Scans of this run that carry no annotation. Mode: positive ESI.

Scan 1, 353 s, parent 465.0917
ProductMz,Int.
438.184,0.03
304.050,0.15
303.050,1.00
302.029,0.03
288.054,0.06
287.059,0.07
267.085,0.02
145.045,0.08
127.042,0.05
105.028,0.03
97.029,0.05
87.043,0.03
85.029,0.16
69.037,0.02

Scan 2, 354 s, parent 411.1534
ProductMz,Int.
231.102,0.08
197.118,0.10
150.065,0.10
149.060,0.45
131.051,0.18
122.069,0.11
121.065,1.00
104.058,0.06
103.054,0.48
101.059,0.10
93.068,0.28
83.047,0.25
79.053,0.12
71.011,0.05

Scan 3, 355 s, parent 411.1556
ProductMz,Int.
387.950,0.03
197.121,0.11
149.058,0.35
131.049,0.15
122.065,0.13
121.065,1.00
104.058,0.03
103.055,0.61
101.068,0.03
93.071,0.22
91.054,0.05
85.029,0.03
83.047,0.18
79.055,0.05

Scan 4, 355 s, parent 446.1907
ProductMz,Int.
287.055,1.00
257.045,0.04
249.118,0.02
232.109,0.02
231.103,0.10
149.060,0.32
132.054,0.04
131.048,0.37
122.067,0.05
121.064,0.24
103.056,0.13
93.069,0.04
91.054,0.02
83.048,0.03

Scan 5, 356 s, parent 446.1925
ProductMz,Int.
287.055,1.00
257.044,0.02
249.109,0.05
232.103,0.02
231.104,0.11
149.060,0.34
131.050,0.23
121.065,0.19
104.057,0.02
103.055,0.11
101.057,0.03
93.070,0.04
91.060,0.02
83.049,0.05

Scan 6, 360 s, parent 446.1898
ProductMz,Int.
287.054,0.47
249.117,0.15
232.107,0.09
231.103,0.44
150.063,0.12
149.059,0.93
132.051,0.08
131.049,1.00
122.071,0.11
121.065,0.80
103.054,0.50
93.071,0.10
83.047,0.16
79.054,0.08

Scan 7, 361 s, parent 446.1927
ProductMz,Int.
287.053,0.22
249.117,0.06
231.101,0.34
150.066,0.10
149.060,1.00
132.052,0.05
131.049,0.72
122.066,0.05
121.065,0.80
103.054,0.43
101.064,0.06
93.069,0.12
83.049,0.14
79.054,0.04

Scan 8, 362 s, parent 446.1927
ProductMz,Int.
287.057,0.23
249.114,0.10
232.108,0.09
231.101,0.57
150.066,0.09
149.061,1.00
132.054,0.07
131.050,0.95
122.077,0.05
121.064,1.00
104.058,0.04
103.056,0.44
93.069,0.22
83.050,0.18

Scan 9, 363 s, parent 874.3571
ProductMz,Int.
513.923,0.06
447.194,0.10
446.291,0.09
446.197,0.39
415.142,0.05
412.236,0.09
412.160,0.17
411.167,0.49
250.110,0.15
249.113,1.00
232.104,0.07
231.100,0.28
149.058,0.19
131.048,0.07

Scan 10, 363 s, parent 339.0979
ProductMz,Int.
321.156,0.06
178.058,0.17
177.053,1.00
151.070,0.11
145.028,0.35
127.037,0.06
109.079,0.05
89.041,0.08
81.033,0.08
69.032,0.06

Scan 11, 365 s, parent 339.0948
ProductMz,Int.
303.248,0.05
192.113,0.06
178.060,0.11
177.055,1.00
173.094,0.06
153.014,0.06
145.026,0.45
131.083,0.06
129.120,0.05
117.033,0.09
105.068,0.07
85.028,0.07
82.032,0.05
81.032,0.08

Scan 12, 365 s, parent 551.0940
ProductMz,Int.
339.102,0.12
321.101,0.05
304.051,0.06
303.050,0.43
178.060,0.12
177.055,1.00
159.034,0.04
145.030,0.07
127.039,0.07
109.028,0.03
105.023,0.03
97.029,0.04
85.031,0.06
81.032,0.03

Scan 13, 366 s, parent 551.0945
ProductMz,Int.
339.108,0.09
322.101,0.02
321.099,0.07
304.062,0.06
303.147,0.02
303.050,0.33
231.045,0.02
178.057,0.11
177.055,1.00
145.037,0.03
127.039,0.05
109.032,0.04
97.032,0.02
85.031,0.03

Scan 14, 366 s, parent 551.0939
ProductMz,Int.
340.107,0.04
339.101,0.15
321.091,0.07
304.055,0.07
303.048,0.53
273.036,0.03
231.047,0.04
178.058,0.10
177.055,1.00
159.028,0.03
127.042,0.07
109.028,0.04
105.019,0.05
85.027,0.06

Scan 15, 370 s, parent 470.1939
ProductMz,Int.
274.072,0.04
267.088,0.06
256.103,0.06
255.102,0.26
249.075,0.04
177.051,0.05
163.041,0.07
134.068,0.07
133.065,1.00
121.074,0.05
105.071,0.11
105.032,0.07
85.028,0.05
71.052,0.04

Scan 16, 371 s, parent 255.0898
ProductMz,Int.
134.067,0.08
133.065,1.00
131.052,0.05
106.080,0.04
105.070,0.56
105.030,0.03
86.068,0.03
85.062,0.03
79.054,0.10
77.037,0.03

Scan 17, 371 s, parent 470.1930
ProductMz,Int.
267.083,0.05
256.108,0.11
255.104,0.50
249.085,0.06
177.054,0.07
169.080,0.06
163.038,0.19
134.068,0.24
133.066,1.00
106.073,0.05
105.070,0.15
105.034,0.08
85.026,0.09

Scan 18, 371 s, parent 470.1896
ProductMz,Int.
325.082,0.03
267.086,0.07
256.106,0.06
255.103,0.23
227.103,0.03
177.058,0.08
164.049,0.03
163.034,0.09
134.068,0.13
133.065,1.00
123.043,0.04
118.086,0.03
105.067,0.13
105.034,0.07

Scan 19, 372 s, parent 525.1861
ProductMz,Int.
340.106,0.03
339.105,0.17
321.097,0.05
178.057,0.10
177.054,1.00
151.077,0.12

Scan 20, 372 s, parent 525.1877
ProductMz,Int.
340.127,0.04
339.109,0.19
321.095,0.09
195.070,0.04
178.114,0.04
178.061,0.09
177.131,0.03
177.055,1.00
151.077,0.21
145.032,0.05
133.062,0.04
131.049,0.03
123.082,0.03
107.051,0.04

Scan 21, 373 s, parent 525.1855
ProductMz,Int.
340.115,0.04
339.106,0.15
321.086,0.04
291.071,0.04
219.094,0.04
179.071,0.03
178.061,0.12
177.055,1.00
152.084,0.04
151.074,0.28
147.043,0.08
145.028,0.04
133.065,0.03
131.071,0.03

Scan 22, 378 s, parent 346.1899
ProductMz,Int.
329.194,0.40
328.190,1.00
310.180,0.12
234.985,0.06
216.174,0.07
202.131,0.08
186.120,0.07
185.118,0.05
159.090,0.06
158.101,0.12
143.082,0.05
121.117,0.05
95.082,0.06

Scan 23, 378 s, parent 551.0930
ProductMz,Int.
305.048,0.04
304.054,0.19
303.050,1.00
231.051,0.06
177.054,0.19
159.029,0.08
145.049,0.08
127.039,0.21
109.029,0.09
105.019,0.05
97.027,0.04
85.029,0.12
81.031,0.04
69.033,0.04

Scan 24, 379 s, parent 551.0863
ProductMz,Int.
305.055,0.05
304.051,0.18
303.050,1.00
301.035,0.03
231.052,0.03
178.059,0.04
177.052,0.19
159.028,0.11
145.048,0.07
127.038,0.21
109.031,0.06
105.019,0.07
87.007,0.03
85.027,0.06

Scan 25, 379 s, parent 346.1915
ProductMz,Int.
329.196,0.19
328.190,1.00
311.180,0.03
310.177,0.14
203.113,0.03
202.119,0.12
186.121,0.03
158.098,0.09
145.125,0.03
143.083,0.03
132.078,0.04
107.092,0.04
97.025,0.03
93.066,0.04

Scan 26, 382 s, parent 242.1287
ProductMz,Int.
225.113,0.07
208.107,0.10
207.101,0.22
189.089,0.08
161.097,0.24
147.081,0.10
144.099,0.07
143.079,0.12
133.100,0.14
119.091,0.17
101.058,0.31
99.044,1.00
83.046,0.16
59.051,0.08

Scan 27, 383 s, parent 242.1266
ProductMz,Int.
208.104,0.09
207.105,0.37
162.102,0.10
161.096,0.39
147.079,0.22
143.081,0.10
133.099,0.07
119.085,0.10
107.078,0.07
105.068,0.11
101.059,0.18
99.044,1.00
93.069,0.09
83.045,0.21

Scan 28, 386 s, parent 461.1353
ProductMz,Int.
267.090,0.13
249.074,0.45
195.074,0.12
178.061,0.11
177.056,1.00
149.060,0.28
145.055,0.07
131.044,0.08
127.042,0.12
123.051,0.09
121.079,0.11
106.034,0.09
105.033,0.82
97.028,0.13

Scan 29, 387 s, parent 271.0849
ProductMz,Int.
149.068,0.05
131.052,0.13
122.063,0.08
121.065,1.00
105.034,0.41
103.055,0.85
95.046,0.14
94.069,0.05
93.070,0.87
91.054,0.40
79.054,0.16
78.041,0.05
77.039,0.33
72.941,0.05

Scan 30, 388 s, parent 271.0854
ProductMz,Int.
149.065,0.08
131.053,0.08
122.070,0.09
121.064,1.00
106.035,0.06
105.035,0.39
104.056,0.11
103.055,0.87
95.051,0.10
94.073,0.09
93.070,1.00
91.054,0.49
79.054,0.18
77.040,0.33

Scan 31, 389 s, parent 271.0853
ProductMz,Int.
149.059,0.11
131.048,0.12
122.067,0.10
121.064,1.00
105.035,0.38
104.058,0.09
103.054,0.95
94.072,0.04
93.070,0.87
92.059,0.04
91.054,0.52
79.054,0.15
78.041,0.03
77.038,0.43

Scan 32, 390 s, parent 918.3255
ProductMz,Int.
470.195,0.03
469.187,0.13
468.185,0.62
434.151,0.15
433.153,0.45
415.138,0.09
272.099,0.20
271.097,1.00
254.086,0.04
253.087,0.22
150.065,0.02
149.061,0.16
131.048,0.04
121.061,0.03

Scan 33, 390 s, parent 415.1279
ProductMz,Int.
293.094,0.04
253.084,0.04
173.059,0.03
149.059,0.16
132.053,0.09
131.050,0.62
127.038,0.05
121.062,0.12
106.036,0.06
105.034,1.00
103.057,0.03
93.072,0.05
81.036,0.03
77.038,0.04

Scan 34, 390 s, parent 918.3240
ProductMz,Int.
470.178,0.03
469.186,0.13
468.185,0.56
434.151,0.06
433.149,0.40
416.135,0.02
415.142,0.08
272.103,0.18
271.096,1.00
254.091,0.03
253.084,0.29
149.060,0.19
131.047,0.03
103.052,0.02

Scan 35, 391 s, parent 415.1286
ProductMz,Int.
293.101,0.07
253.087,0.07
207.105,0.04
173.047,0.03
149.060,0.17
132.052,0.06
131.049,0.70
127.038,0.05
121.067,0.07
106.036,0.08
105.033,1.00
103.057,0.03
93.067,0.07
77.043,0.04

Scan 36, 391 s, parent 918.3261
ProductMz,Int.
470.200,0.03
469.191,0.14
468.186,0.58
435.154,0.02
434.158,0.09
433.149,0.47
416.154,0.04
415.138,0.10
272.100,0.16
271.097,1.00
254.085,0.05
253.087,0.25
149.058,0.15
131.052,0.04

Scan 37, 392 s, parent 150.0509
ProductMz,Int.
121.066,0.05
105.044,0.14
103.054,0.17
95.048,0.19
94.078,0.04
93.070,0.16
92.060,0.04
91.086,0.05
91.054,0.71
81.032,0.08
79.053,0.09
78.045,0.19
77.038,1.00
65.037,0.08

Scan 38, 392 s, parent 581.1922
ProductMz,Int.
294.102,0.04
293.096,0.16
254.088,0.04
253.087,0.39
229.093,0.04
173.050,0.06
150.062,0.06
149.061,0.33
132.051,0.09
131.050,1.00
127.037,0.04
105.031,0.08
93.068,0.05
69.034,0.04

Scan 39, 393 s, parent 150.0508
ProductMz,Int.
131.046,0.08
119.048,0.05
105.045,0.17
104.055,0.06
103.056,0.28
102.053,0.04
95.049,0.12
93.070,0.21
92.059,0.10
91.054,0.90
79.053,0.15
78.044,0.13
77.038,1.00
65.038,0.08

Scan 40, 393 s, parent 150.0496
ProductMz,Int.
131.047,0.04
121.070,0.02
105.045,0.08
104.055,0.03
103.053,0.17
95.054,0.06
93.069,0.15
92.055,0.06
91.055,0.60
81.032,0.04
79.055,0.05
78.045,0.07
77.039,1.00
65.040,0.08

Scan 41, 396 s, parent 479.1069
ProductMz,Int.
319.074,0.03
318.179,0.03
318.073,0.18
317.065,1.00
105.031,0.06
91.040,0.03
85.028,0.11

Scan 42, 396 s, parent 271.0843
ProductMz,Int.
149.059,0.13
131.049,0.05
122.069,0.08
121.065,1.00
106.038,0.04
105.033,0.34
104.057,0.10
103.055,1.00
95.051,0.06
94.073,0.10
93.069,0.93
91.054,0.48
79.055,0.20
77.040,0.38

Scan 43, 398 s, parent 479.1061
ProductMz,Int.
462.415,0.02
319.065,0.04
318.066,0.16
317.065,1.00
297.024,0.02
265.002,0.02
145.049,0.08
131.048,0.04
127.039,0.07
115.031,0.02
97.032,0.02
85.029,0.14
69.037,0.02

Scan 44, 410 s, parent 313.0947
ProductMz,Int.
216.972,0.06
165.054,0.06
132.050,0.05
131.049,1.00
128.110,0.07
121.062,0.05
109.062,0.05
105.067,0.04
103.053,0.13
91.055,0.11
71.018,0.05

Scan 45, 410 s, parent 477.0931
ProductMz,Int.
302.070,0.14
301.073,0.71
267.084,0.46
250.079,0.10
249.076,0.73
195.062,0.10
177.057,0.13
149.063,0.10
127.038,0.25
123.044,0.22
109.029,0.11
105.034,1.00
97.025,0.09
81.033,0.09

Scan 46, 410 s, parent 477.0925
ProductMz,Int.
302.075,0.19
301.072,1.00
267.088,0.31
250.082,0.06
249.078,0.47
195.059,0.12
177.056,0.12
167.065,0.07
149.057,0.09
145.051,0.06
127.040,0.18
123.046,0.12
105.034,0.65
97.027,0.08

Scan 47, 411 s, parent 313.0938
ProductMz,Int.
165.061,0.04
149.076,0.06
132.051,0.12
131.049,1.00
121.100,0.04
119.046,0.13
109.060,0.05
103.055,0.24
91.055,0.10
81.033,0.05
79.053,0.04
77.037,0.06

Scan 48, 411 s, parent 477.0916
ProductMz,Int.
302.071,0.21
301.071,1.00
268.094,0.04
267.087,0.15
249.074,0.23
195.061,0.08
177.051,0.13
167.064,0.04
145.049,0.06
127.037,0.07
123.043,0.07
109.027,0.05
105.034,0.41
85.027,0.05

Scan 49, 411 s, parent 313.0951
ProductMz,Int.
191.103,0.04
165.060,0.03
151.086,0.03
133.116,0.03
132.051,0.15
131.048,1.00
121.097,0.03
103.054,0.20
81.067,0.05

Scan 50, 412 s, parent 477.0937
ProductMz,Int.
303.104,0.03
302.076,0.22
301.206,0.02
301.071,1.00
267.087,0.06
249.075,0.17
195.072,0.02
177.054,0.07
145.043,0.04
131.054,0.06
127.038,0.02
123.041,0.05
109.027,0.03
105.034,0.18

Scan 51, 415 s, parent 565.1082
ProductMz,Int.
319.067,0.05
318.071,0.16
317.258,0.03
317.067,1.00
315.057,0.04
190.108,0.03
184.133,0.04

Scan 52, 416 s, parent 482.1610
ProductMz,Int.
268.088,0.07
267.085,0.45
250.078,0.07
249.076,0.55
215.089,0.07
197.082,0.39
179.069,0.23
145.048,0.08
127.041,0.25
123.043,0.19
109.029,0.13
106.033,0.10
105.033,1.00
85.027,0.11

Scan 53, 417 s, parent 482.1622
ProductMz,Int.
268.087,0.07
267.088,0.47
250.080,0.13
249.076,0.57
215.100,0.09
198.083,0.09
197.081,0.33
179.072,0.32
145.049,0.10
127.038,0.17
123.044,0.24
105.033,1.00
97.031,0.11
85.027,0.07

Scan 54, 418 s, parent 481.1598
ProductMz,Int.
268.091,0.06
267.085,0.64
250.080,0.11
249.075,0.55
215.097,0.09
197.082,0.46
179.069,0.34
145.050,0.07
127.039,0.16
123.046,0.13
109.027,0.09
106.038,0.08
105.033,1.00
97.032,0.09

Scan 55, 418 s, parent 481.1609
ProductMz,Int.
268.090,0.08
267.086,0.58
250.078,0.06
249.076,0.52
198.086,0.05
197.081,0.50
179.070,0.30
145.049,0.11
127.041,0.16
123.044,0.19
109.028,0.10
106.037,0.09
105.033,1.00
97.030,0.08

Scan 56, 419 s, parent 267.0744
ProductMz,Int.
173.096,0.04
123.046,0.09
106.038,0.08
105.034,1.00
93.067,0.04
85.027,0.10
81.057,0.05
81.033,0.12
79.052,0.09
77.037,0.06
71.045,0.04

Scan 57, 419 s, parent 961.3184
ProductMz,Int.
641.236,0.12
482.175,0.13
481.168,0.33
464.162,0.12
463.162,1.00
445.150,0.15
427.133,0.06
285.090,0.11
268.092,0.15
267.087,0.97
249.073,0.22
231.066,0.07
215.092,0.14
197.081,0.09

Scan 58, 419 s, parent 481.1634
ProductMz,Int.
268.089,0.10
267.087,0.61
249.077,0.69
215.090,0.11
197.081,0.46
179.070,0.30
151.074,0.09
145.049,0.12
127.038,0.20
123.045,0.15
109.029,0.10
106.038,0.09
105.033,1.00
97.027,0.11

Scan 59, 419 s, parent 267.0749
ProductMz,Int.
131.041,0.03
123.048,0.08
106.035,0.06
105.034,1.00
99.041,0.04
93.077,0.04
85.031,0.03
81.032,0.14
79.057,0.05
77.037,0.11
69.031,0.06

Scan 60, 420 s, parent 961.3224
ProductMz,Int.
659.234,0.04
482.170,0.14
481.168,0.31
464.160,0.15
463.162,0.62
445.153,0.11
285.097,0.06
268.092,0.12
267.086,1.00
249.075,0.16
231.109,0.04
231.064,0.07
215.089,0.10
197.087,0.08

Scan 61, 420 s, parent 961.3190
ProductMz,Int.
659.228,0.11
482.174,0.18
481.170,0.57
464.168,0.23
463.160,1.00
445.155,0.15
268.090,0.14
267.088,0.99
249.077,0.14
231.065,0.09
215.096,0.07
197.081,0.14
179.070,0.08
105.036,0.06

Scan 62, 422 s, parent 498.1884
ProductMz,Int.
268.096,0.18
267.088,1.00
250.077,0.09
249.076,0.57
215.093,0.11
197.082,0.40
195.060,0.06
180.073,0.09
179.071,0.50
177.052,0.06
127.038,0.25
123.042,0.21
105.034,0.73
85.027,0.07

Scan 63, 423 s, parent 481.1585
ProductMz,Int.
267.086,0.52
250.084,0.09
249.076,0.66
215.092,0.12
198.084,0.10
197.080,0.47
179.071,0.36
145.051,0.14
127.039,0.18
123.045,0.15
109.028,0.10
106.036,0.11
105.033,1.00
85.028,0.10

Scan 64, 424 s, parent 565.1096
ProductMz,Int.
319.085,0.03
318.072,0.12
317.065,1.00
231.047,0.04
159.030,0.12
145.087,0.02
145.050,0.06
128.047,0.02
127.038,0.13
109.029,0.06
105.018,0.04
97.027,0.03
85.030,0.10
81.033,0.04

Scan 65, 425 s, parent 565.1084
ProductMz,Int.
319.073,0.03
318.073,0.20
317.066,1.00
231.052,0.04
177.053,0.03
159.030,0.09
145.050,0.07
127.038,0.15
109.028,0.05
105.017,0.04
97.031,0.03
85.027,0.09
81.034,0.02
69.034,0.03

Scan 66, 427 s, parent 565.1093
ProductMz,Int.
319.078,0.02
318.070,0.19
317.066,1.00
231.049,0.04
159.029,0.07
147.028,0.03
145.050,0.07
127.040,0.14
109.030,0.06
105.018,0.06
99.044,0.03
97.030,0.03
85.028,0.08
69.035,0.02

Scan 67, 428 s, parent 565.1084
ProductMz,Int.
319.074,0.02
318.071,0.13
317.065,1.00
231.046,0.03
159.029,0.07
147.026,0.02
145.049,0.05
127.039,0.13
109.028,0.07
105.020,0.04
99.044,0.03
97.027,0.03
85.027,0.06
81.034,0.03

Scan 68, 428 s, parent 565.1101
ProductMz,Int.
319.069,0.02
318.069,0.16
317.065,1.00
231.052,0.03
159.028,0.06
145.051,0.07
127.039,0.14
109.029,0.07
105.019,0.03
99.045,0.02
97.029,0.02
87.006,0.03
85.028,0.08
81.033,0.02

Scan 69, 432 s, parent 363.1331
ProductMz,Int.
195.071,0.07
183.132,0.06
178.058,0.11
177.053,1.00
165.091,0.06
151.075,0.26
145.097,0.07
145.029,0.22
125.061,0.19
123.079,0.16
95.084,0.15
91.052,0.07
84.059,0.06
83.046,0.08

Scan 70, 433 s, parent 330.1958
ProductMz,Int.
312.191,0.51
294.182,1.00
256.117,0.42
232.172,0.67
204.150,0.46
177.059,0.52
149.093,0.47
148.109,0.79
135.091,0.44
134.099,0.49
118.065,0.65
115.035,0.48
111.066,0.44
79.053,0.46

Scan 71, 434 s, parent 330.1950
ProductMz,Int.
312.189,0.70
294.186,0.33
251.127,0.28
204.133,0.40
160.108,0.40
149.096,0.26
148.112,0.50
135.089,0.31
134.096,0.47
123.117,0.26
118.061,1.00
109.061,0.32

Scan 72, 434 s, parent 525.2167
ProductMz,Int.
382.213,0.06
381.160,0.06
311.154,0.12
179.070,0.13
178.063,0.10
177.053,1.00
170.094,0.06
169.119,0.12
169.085,0.11
151.075,0.14
123.118,0.12
121.100,0.24
109.065,0.10
93.069,0.09

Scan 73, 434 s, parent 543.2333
ProductMz,Int.
489.210,0.13
345.155,0.13
331.175,0.12
327.164,0.17
313.168,0.13
177.053,1.00
169.122,0.53
169.086,0.49
151.073,0.29
149.094,0.19
127.037,0.11
121.099,0.55
93.069,0.16
81.070,0.24

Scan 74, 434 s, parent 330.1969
ProductMz,Int.
312.194,1.00
242.165,0.26
232.174,0.43
197.123,0.36
163.094,0.28
148.117,0.35
147.080,0.45
145.096,0.25
134.113,0.27
123.117,0.32
121.064,0.31
119.080,0.28
118.065,0.26
93.072,0.29

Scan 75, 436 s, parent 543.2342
ProductMz,Int.
331.174,0.29
311.146,0.14
197.080,0.16
195.066,0.16
177.056,1.00
175.035,0.19
170.123,0.20
169.123,0.68
169.084,0.20
167.105,0.19
149.092,0.27
123.115,0.32
123.078,0.17
121.103,0.46

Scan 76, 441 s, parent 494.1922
ProductMz,Int.
439.243,0.06
321.095,0.05
280.109,0.08
279.102,0.30
178.058,0.10
177.053,0.24
150.057,0.08
149.060,1.00
132.052,0.14
131.049,0.69
127.038,0.06
121.065,0.46
104.061,0.09
103.057,0.26

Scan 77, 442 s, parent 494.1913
ProductMz,Int.
280.130,0.06
280.103,0.05
279.099,0.45
177.055,0.15
150.066,0.11
149.059,1.00
133.048,0.05
132.051,0.10
131.049,0.68
122.070,0.04
121.065,0.39
103.055,0.20
99.054,0.07
93.073,0.05

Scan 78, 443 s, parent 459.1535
ProductMz,Int.
279.097,0.05
159.830,0.05
150.062,0.11
149.060,0.95
132.054,0.09
131.049,0.78
127.043,0.04
122.069,0.11
121.066,1.00
104.056,0.05
103.054,0.36
93.069,0.18
85.029,0.04
79.054,0.04

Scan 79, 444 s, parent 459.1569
ProductMz,Int.
194.234,0.06
150.062,0.08
149.060,0.96
132.055,0.06
131.049,0.47
127.037,0.04
125.055,0.04
122.071,0.10
121.065,1.00
105.033,0.06
104.058,0.04
103.055,0.35
93.069,0.16
91.053,0.06

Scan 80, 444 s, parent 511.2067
ProductMz,Int.
340.173,0.06
339.108,0.12
321.092,0.13
286.227,0.06
195.085,0.09
178.064,0.11
177.055,1.00
163.035,0.05
148.045,0.05
137.100,0.09
131.051,0.05
119.084,0.05
117.027,0.05

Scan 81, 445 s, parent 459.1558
ProductMz,Int.
279.100,0.04
150.066,0.07
149.060,1.00
132.052,0.06
131.049,0.81
127.038,0.05
122.070,0.10
121.066,0.97
105.037,0.06
103.055,0.50
93.070,0.19
91.055,0.07
79.054,0.07
77.038,0.09

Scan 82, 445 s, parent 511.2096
ProductMz,Int.
422.664,0.04
339.099,0.18
321.085,0.05
293.111,0.05
244.041,0.05
178.060,0.16
177.054,1.00
146.030,0.05
131.050,0.18

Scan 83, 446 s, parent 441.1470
ProductMz,Int.
201.090,0.05
150.074,0.07
149.061,0.50
145.053,0.05
132.052,0.09
131.050,1.00
121.066,0.43
105.071,0.07
104.058,0.05
103.053,0.27
93.070,0.07
79.056,0.06

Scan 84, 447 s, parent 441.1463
ProductMz,Int.
217.088,0.03
150.065,0.05
149.060,0.54
132.052,0.16
131.095,0.03
131.049,1.00
122.068,0.07
121.066,0.55
105.073,0.05
104.062,0.04
103.055,0.38
93.070,0.20
79.055,0.04
77.038,0.04

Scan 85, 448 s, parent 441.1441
ProductMz,Int.
150.065,0.07
149.060,0.52
132.053,0.14
131.049,1.00
127.036,0.03
122.067,0.05
121.064,0.69
105.071,0.05
104.060,0.03
103.055,0.43
93.070,0.19
91.053,0.05
79.053,0.04
77.039,0.04

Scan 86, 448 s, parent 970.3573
ProductMz,Int.
495.201,0.05
494.206,0.16
460.151,0.02
459.156,0.04
442.159,0.03
441.157,0.09
312.113,0.04
311.112,0.52
297.119,0.03
295.109,0.02
294.106,0.14
293.102,1.00
149.060,0.09
131.050,0.07

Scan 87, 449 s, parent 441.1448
ProductMz,Int.
150.060,0.05
149.060,0.66
132.054,0.09
131.049,1.00
127.037,0.08
122.068,0.06
121.065,0.67
105.073,0.03
104.061,0.05
103.055,0.51
93.072,0.15
91.056,0.03
79.056,0.03
69.034,0.03

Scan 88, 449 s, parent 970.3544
ProductMz,Int.
495.207,0.04
494.203,0.16
459.165,0.04
442.186,0.02
442.149,0.03
441.156,0.07
312.114,0.07
311.113,0.51
297.108,0.03
295.109,0.03
294.108,0.19
293.102,1.00
149.062,0.09
131.051,0.06

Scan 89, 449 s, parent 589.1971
ProductMz,Int.
423.141,0.06
279.102,0.19
275.091,0.06
269.119,0.07
225.092,0.05
191.143,0.10
150.070,0.08
149.061,0.64
132.051,0.10
131.051,1.00
122.071,0.05
121.065,0.40
103.056,0.21
91.056,0.06

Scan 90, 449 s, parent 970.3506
ProductMz,Int.
496.198,0.02
495.208,0.04
494.199,0.16
459.158,0.02
442.159,0.02
441.159,0.07
312.115,0.08
311.114,0.43
295.142,0.02
294.102,0.19
293.101,1.00
281.124,0.02
149.059,0.14
131.049,0.07

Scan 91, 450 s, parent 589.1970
ProductMz,Int.
297.119,0.11
279.098,0.10
275.097,0.08
269.111,0.04
191.143,0.04
150.059,0.08
149.061,0.45
133.061,0.06
132.057,0.09
131.049,1.00
121.065,0.33
103.055,0.22
93.069,0.07
77.039,0.06

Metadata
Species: Eremophila aureivisca
MS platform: micrOTOF-Q II
Preparation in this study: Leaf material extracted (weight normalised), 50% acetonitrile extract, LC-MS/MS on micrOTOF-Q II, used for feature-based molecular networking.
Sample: material: leaf extract; setting: eremean; phylogenetic clade: h
Title: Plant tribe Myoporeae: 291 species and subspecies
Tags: Eremophila, Scrophulariaceae, Myoporeae, diterpenoid, serrulatane, viscidane
